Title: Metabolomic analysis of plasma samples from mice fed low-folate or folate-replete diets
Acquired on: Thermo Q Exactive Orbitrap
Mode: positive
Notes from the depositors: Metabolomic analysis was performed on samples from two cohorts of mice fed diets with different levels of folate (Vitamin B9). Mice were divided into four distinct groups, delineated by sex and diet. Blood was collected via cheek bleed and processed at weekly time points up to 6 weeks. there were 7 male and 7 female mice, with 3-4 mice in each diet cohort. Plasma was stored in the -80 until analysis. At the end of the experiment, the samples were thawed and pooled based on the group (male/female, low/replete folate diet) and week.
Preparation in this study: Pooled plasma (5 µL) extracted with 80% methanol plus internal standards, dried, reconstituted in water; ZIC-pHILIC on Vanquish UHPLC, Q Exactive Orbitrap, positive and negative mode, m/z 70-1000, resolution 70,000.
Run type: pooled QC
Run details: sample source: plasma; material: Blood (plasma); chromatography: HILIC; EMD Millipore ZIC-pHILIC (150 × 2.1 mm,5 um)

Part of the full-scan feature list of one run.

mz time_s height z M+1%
144.982 568 3.9e6 - -
155.043 568 1.1e6 - -
133.061 568 8.7e5 - -
235.913 568 6.6e5 - -
365.105 570 1.5e6 1 17
219.098 582 6.3e5 - -
599.615 585 3.8e5 3 71
118.061 588 1.8e6 - -
106.050 588 1.3e6 - -
148.060 590 1.4e6 1 6
148.061 594 1.9e6 1 4
154.074 594 1.7e6 - -
136.064 594 7.4e5 - -
198.085 596 8.0e6 1 7
113.071 596 1.5e6 1 5
214.059 596 1.0e6 - -
116.071 596 5.4e5 - -
141.066 596 3.2e5 - -
114.055 596 3.2e5 - -
159.077 597 3.2e7 1 6
176.103 597 2.4e7 1 8
184.073 597 1.1e6 - -
115.087 597 4.3e5 - -
220.067 597 4.3e5 - -
146.980 600 1.8e6 - -
144.066 603 7.9e5 - -
162.076 604 1.4e6 1 8
212.106 610 4.8e5 - -
123.040 616 3.2e5 - -
298.101 618 3.2e5 - -
276.119 619 2.3e6 1 12
212.044 619 3.3e5 - -
205.082 621 5.0e5 - -
104.107 622 6.8e6 1 6
305.145 622 4.2e5 - -
128.954 633 7.7e5 - -
241.031 637 7.1e5 - -
263.013 637 3.6e5 - -
309.165 637 3.4e5 - -
88.076 638 8.4e5 - -
249.045 639 3.2e5 - -
276.155 644 5.1e5 - -
203.053 656 6.6e5 - -
233.161 667 3.5e5 - -
337.172 669 6.3e5 - -
295.150 672 3.8e5 - -
309.165 673 5.9e5 1 15
175.144 681 3.5e5 - -
203.150 689 1.6e6 - -
221.150 690 3.7e5 - -
427.095 693 6.7e5 1 13
304.161 699 1.7e6 1 12
276.155 701 7.7e5 - -
157.170 710 6.3e5 - -
117.091 726 6.1e5 - -
308.091 737 5.2e5 - -
189.160 738 6.0e5 - -
164.921 738 5.9e5 - -
142.939 740 7.2e5 - -
262.888 741 5.4e5 - -
212.106 741 4.9e5 - -
215.016 746 1.8e6 - -
160.076 750 5.6e5 - -
191.139 752 3.5e6 1 8
115.087 756 8.9e5 - -
133.097 757 4.0e6 1 6
116.071 757 3.7e6 1 6
144.982 768 2.7e6 - -
161.129 775 2.0e6 - -
247.166 780 2.3e6 - -
234.077 788 5.9e6 1 7
250.051 788 1.9e6 1 8
128.954 792 8.3e5 - -
144.982 804 1.5e6 - -
169.095 819 6.8e5 - -
191.077 819 6.6e5 1 7
147.113 820 8.0e6 1 7
84.081 820 6.3e5 1 6
130.086 821 6.8e6 1 7
137.104 821 4.8e5 - -
155.127 824 6.0e5 - -
144.982 844 1.6e6 - -
114.091 844 6.0e5 - -
144.982 849 1.6e6 - -
158.092 849 7.1e5 - -
386.206 849 3.9e5 1 20
175.119 850 4.6e7 1 7
176.116 850 6.5e5 - -
130.098 850 5.6e5 - -
185.127 854 7.3e6 - -
175.112 854 3.5e5 - -
184.124 856 3.9e5 - -
144.982 859 1.5e6 - -
168.069 860 3.2e5 - -
144.982 888 1.7e6 - -
146.980 915 8.1e5 - -
128.954 923 9.3e5 - -
144.982 933 1.7e6 - -
144.982 946 1.8e6 - -
262.888 946 5.3e5 - -
104.071 946 5.3e5 - -
125.071 947 8.3e5 - -
257.933 947 7.4e5 - -
118.086 951 1.2e6 - -
146.980 956 8.4e5 - -
118.086 964 1.2e6 - -
118.086 975 1.2e6 - -
214.099 980 3.9e5 - -
118.086 982 1.3e6 - -
144.982 996 1.9e6 - -
95.060 996 1.0e6 - -
112.087 996 7.9e5 - -
118.086 1001 1.3e6 - -
88.076 1002 8.1e5 - -
95.060 1008 1.1e6 - -
172.133 1018 8.8e5 - -
212.085 1025 3.9e5 - -
89.060 1026 1.0e6 1 6
124.087 1026 7.4e5 - -
212.087 1031 3.7e5 - -
118.086 1037 1.3e6 - -
445.164 1055 3.8e5 - -
118.086 1057 1.2e6 - -
128.953 1061 3.1e6 - -
144.927 1066 6.0e5 - -
118.086 1071 1.2e6 - -
405.199 1071 4.7e5 - -
658.773 1081 6.2e5 1 11
530.829 1081 3.6e5 - -
144.982 1082 2.0e6 - -
213.146 1082 6.4e5 - -
194.115 1082 4.1e5 - -
764.736 1083 3.4e5 - -
274.910 1084 5.2e6 1 3
340.882 1084 2.5e6 - -
168.946 1084 2.2e6 - -
157.084 1084 1.0e6 1 7
552.811 1084 1.0e6 - -
208.939 1084 4.3e5 - -
128.953 1085 3.8e7 1 1
234.918 1085 5.7e6 1 3
212.033 1085 1.8e6 1 5
144.982 1085 1.8e6 1 6
446.846 1085 1.6e6 - -
166.975 1085 9.7e5 - -
486.838 1085 9.4e5 1 7
318.900 1085 4.9e5 - -
252.928 1085 3.3e5 - -
234.077 1087 8.9e6 1 8
380.874 1087 1.8e6 - -
424.864 1087 5.2e5 - -
508.846 1087 4.6e5 - -
402.882 1087 4.4e5 - -
592.802 1087 4.1e5 - -
314.902 1087 3.6e5 - -
614.809 1087 3.3e5 - -
73.065 1088 1.0e6 1 7
592.828 1088 4.1e5 - -
252.025 1088 3.5e5 - -
605.792 1088 3.3e5 - -
118.086 1089 1.1e6 - -
324.908 1101 4.2e5 - -
258.936 1104 5.7e5 - -
118.086 1105 1.2e6 - -
290.884 1106 5.3e5 - -
112.980 1106 3.2e5 - -
149.023 1107 1.4e6 - -
250.892 1107 5.0e5 - -
356.856 1107 3.4e5 - -
144.927 1110 3.1e6 - -
250.051 1114 9.9e6 1 8
243.981 1114 5.3e5 - -
306.858 1114 4.4e5 - -
176.875 1116 8.1e5 - -
160.901 1117 2.6e6 - -
162.899 1117 3.8e5 - -
95.060 1118 1.1e6 - -
89.060 1118 9.6e5 - -
117.091 1118 6.4e5 1 7
266.865 1118 4.8e5 - -
421.173 1118 3.8e5 - -
282.839 1118 3.3e5 - -
144.982 1128 1.8e6 - -
89.060 1128 8.8e5 - -
234.918 1130 3.8e5 - -
128.953 1131 2.9e6 - -
128.953 1138 2.8e6 1 2
118.086 1138 1.2e6 - -
102.055 1138 8.4e5 - -
144.982 1141 1.6e6 - -
149.023 1148 1.5e6 - -
212.106 1150 3.6e5 - -
171.113 1152 1.5e6 - -
144.927 1152 7.1e5 - -
89.060 1153 8.6e5 - -
144.982 1156 1.6e6 - -
89.060 1162 8.9e5 - -
168.069 1165 4.7e5 - -
95.060 1167 1.2e6 - -
405.199 1167 3.7e5 - -
152.047 1169 3.8e5 - -
95.060 1172 1.0e6 - -
212.095 1173 5.2e7 1 7
144.982 1174 1.6e6 - -
144.927 1174 5.3e5 - -
171.113 1180 1.4e6 - -
102.055 1180 8.8e5 1 6
212.087 1182 3.5e5 - -
89.060 1185 9.5e5 - -
234.077 1186 7.5e6 - -
214.091 1186 2.4e6 1 8
128.953 1186 2.0e6 - -
171.113 1186 1.5e6 - -
95.060 1186 1.1e6 - -
235.080 1191 5.4e5 - -
194.085 1191 4.5e5 - -
118.086 1192 1.2e6 - -
102.055 1192 8.2e5 - -
125.071 1193 5.5e5 - -
374.903 1197 3.7e5 - -
236.073 1198 3.3e5 - -
